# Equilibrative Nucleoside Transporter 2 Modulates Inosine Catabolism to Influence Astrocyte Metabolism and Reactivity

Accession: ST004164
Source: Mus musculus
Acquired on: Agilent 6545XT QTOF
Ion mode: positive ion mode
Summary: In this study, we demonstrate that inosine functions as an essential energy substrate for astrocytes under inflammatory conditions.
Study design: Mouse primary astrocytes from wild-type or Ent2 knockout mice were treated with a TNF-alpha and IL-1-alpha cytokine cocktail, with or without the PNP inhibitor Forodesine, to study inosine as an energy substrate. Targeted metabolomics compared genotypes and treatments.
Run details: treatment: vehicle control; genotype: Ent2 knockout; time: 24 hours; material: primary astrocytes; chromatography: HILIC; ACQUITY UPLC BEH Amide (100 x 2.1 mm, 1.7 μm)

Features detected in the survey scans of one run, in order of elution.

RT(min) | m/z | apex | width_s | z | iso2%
2.55 | 116.016 | 7.1e2 | 4 | - | -
2.55 | 103.040 | 6.1e2 | 2 | - | -
2.55 | 659.110 | 6.0e2 | 2 | - | -
2.55 | 140.126 | 4.7e2 | 7 | - | -
2.55 | 383.183 | 2.9e2 | 4 | - | -
2.55 | 144.927 | 2.6e2 | 3 | - | -
2.56 | 59.060 | 1.4e3 | 23 | - | -
2.56 | 389.997 | 7.8e2 | 3 | - | -
2.56 | 231.025 | 6.5e2 | 39 | - | -
2.56 | 391.073 | 5.2e2 | 2 | - | -
2.57 | 313.186 | 5.4e2 | 2 | - | -
2.57 | 242.137 | 3.3e2 | 3 | - | -
2.57 | 181.123 | 3.0e2 | 5 | - | -
2.58 | 126.055 | 3.6e2 | 6 | - | -
2.59 | 159.115 | 5.5e2 | 8 | - | -
2.59 | 241.080 | 4.7e2 | 2 | - | -
2.59 | 88.076 | 3.2e2 | 6 | - | -
2.60 | 219.043 | 1.5e3 | 5 | - | -
2.60 | 201.087 | 1.2e3 | 3 | - | -
2.60 | 283.069 | 1.2e3 | 2 | - | -
2.60 | 228.098 | 1.0e3 | 3 | - | -
2.60 | 144.065 | 8.5e2 | 4 | - | -
2.60 | 299.043 | 6.5e2 | 3 | - | -
2.60 | 100.040 | 6.0e2 | 3 | - | -
2.60 | 155.081 | 5.4e2 | 3 | - | -
2.60 | 186.075 | 4.7e2 | 6 | - | -
2.60 | 109.039 | 4.7e2 | 2 | - | -
2.60 | 100.075 | 1.2e3 | 8 | - | -
2.60 | 174.014 | 6.0e2 | 6 | - | -
2.60 | 83.050 | 4.4e2 | 7 | - | -
2.60 | 454.221 | 3.6e2 | 6 | - | -
2.61 | 156.139 | 4.8e2 | 10 | - | -
2.62 | 160.096 | 9.9e2 | 5 | - | -
2.63 | 102.055 | 1.4e3 | 11 | - | -
2.63 | 303.185 | 8.9e2 | 4 | - | -
2.63 | 204.086 | 5.8e2 | 14 | - | -
2.63 | 157.086 | 4.0e2 | 3 | - | -
2.63 | 123.117 | 3.7e2 | 16 | - | -
2.63 | 393.285 | 3.7e2 | 8 | - | -
2.63 | 176.091 | 3.5e2 | 4 | - | -
2.63 | 88.039 | 3.2e2 | 6 | - | -
2.64 | 130.159 | 9.0e2 | 43 | - | -
2.64 | 145.105 | 8.0e2 | 8 | - | -
2.64 | 146.118 | 6.8e2 | 10 | - | -
2.64 | 169.086 | 6.3e2 | 25 | - | -
2.64 | 168.150 | 4.0e2 | 4 | - | -
2.64 | 166.086 | 3.0e2 | 8 | - | -
2.64 | 140.126 | 2.7e2 | 3 | - | -
2.65 | 121.101 | 6.3e2 | 11 | - | -
2.65 | 111.055 | 5.5e2 | 8 | - | -
2.65 | 85.065 | 3.8e2 | 8 | - | -
2.65 | 107.086 | 3.6e2 | 13 | - | -
2.65 | 112.095 | 3.0e2 | 4 | - | -
2.65 | 157.169 | 2.6e2 | 4 | - | -
2.65 | 153.091 | 5.3e2 | 18 | - | -
2.65 | 391.283 | 3.6e2 | 7 | - | -
2.65 | 211.134 | 2.5e2 | 4 | - | -
2.66 | 178.086 | 1.3e3 | 9 | - | -
2.66 | 197.176 | 1.3e3 | 3 | - | -
2.66 | 425.362 | 3.1e2 | 9 | - | -
2.67 | 223.977 | 7.6e2 | 13 | - | -
2.67 | 218.113 | 6.4e2 | 10 | - | -
2.67 | 342.195 | 5.8e2 | 3 | - | -
2.67 | 144.927 | 5.1e2 | 4 | - | -
2.67 | 126.066 | 4.9e2 | 7 | - | -
2.67 | 243.043 | 4.3e2 | 3 | - | -
2.67 | 157.060 | 3.3e2 | 4 | - | -
2.67 | 83.085 | 3.2e2 | 6 | - | -
2.67 | 80.050 | 2.7e2 | 3 | - | -
2.68 | 201.100 | 9.6e2 | 14 | - | -
2.68 | 261.086 | 7.0e2 | 9 | - | -
2.68 | 116.016 | 6.9e2 | 4 | - | -
2.68 | 225.131 | 5.1e2 | 44 | - | -
2.68 | 181.123 | 4.3e2 | 11 | - | -
2.68 | 96.045 | 3.5e2 | 5 | - | -
2.68 | 166.071 | 3.4e2 | 2 | - | -
2.69 | 114.037 | 1.2e3 | 2 | - | -
2.69 | 143.117 | 7.4e2 | 10 | - | -
2.69 | 251.982 | 4.4e2 | 11 | - | -
2.69 | 155.070 | 4.2e2 | 9 | - | -
2.69 | 194.101 | 4.0e2 | 4 | - | -
2.69 | 237.195 | 3.8e2 | 11 | - | -
2.69 | 195.138 | 3.5e2 | 10 | - | -
2.70 | 123.055 | 1.7e3 | 7 | - | -
2.70 | 114.103 | 1.3e3 | 2 | - | -
2.70 | 81.045 | 8.7e2 | 5 | - | -
2.70 | 74.060 | 4.6e2 | 10 | - | -
2.70 | 369.151 | 3.0e2 | 3 | - | -
2.70 | 196.169 | 3.0e2 | 5 | - | -
2.70 | 427.377 | 3.7e2 | 14 | - | -
2.71 | 110.060 | 4.1e2 | 7 | - | -
2.71 | 112.076 | 3.2e2 | 6 | - | -
2.72 | 88.087 | 8.7e2 | 2 | - | -
2.72 | 337.141 | 3.3e2 | 2 | - | -
2.73 | 111.055 | 5.5e2 | 8 | - | -
2.74 | 103.955 | 7.1e2 | 18 | - | -
2.74 | 670.041 | 5.5e2 | 9 | - | -
2.74 | 147.077 | 4.6e2 | 3 | - | -
2.74 | 142.031 | 3.2e2 | 2 | - | -
2.74 | 419.243 | 2.5e2 | 2 | - | -
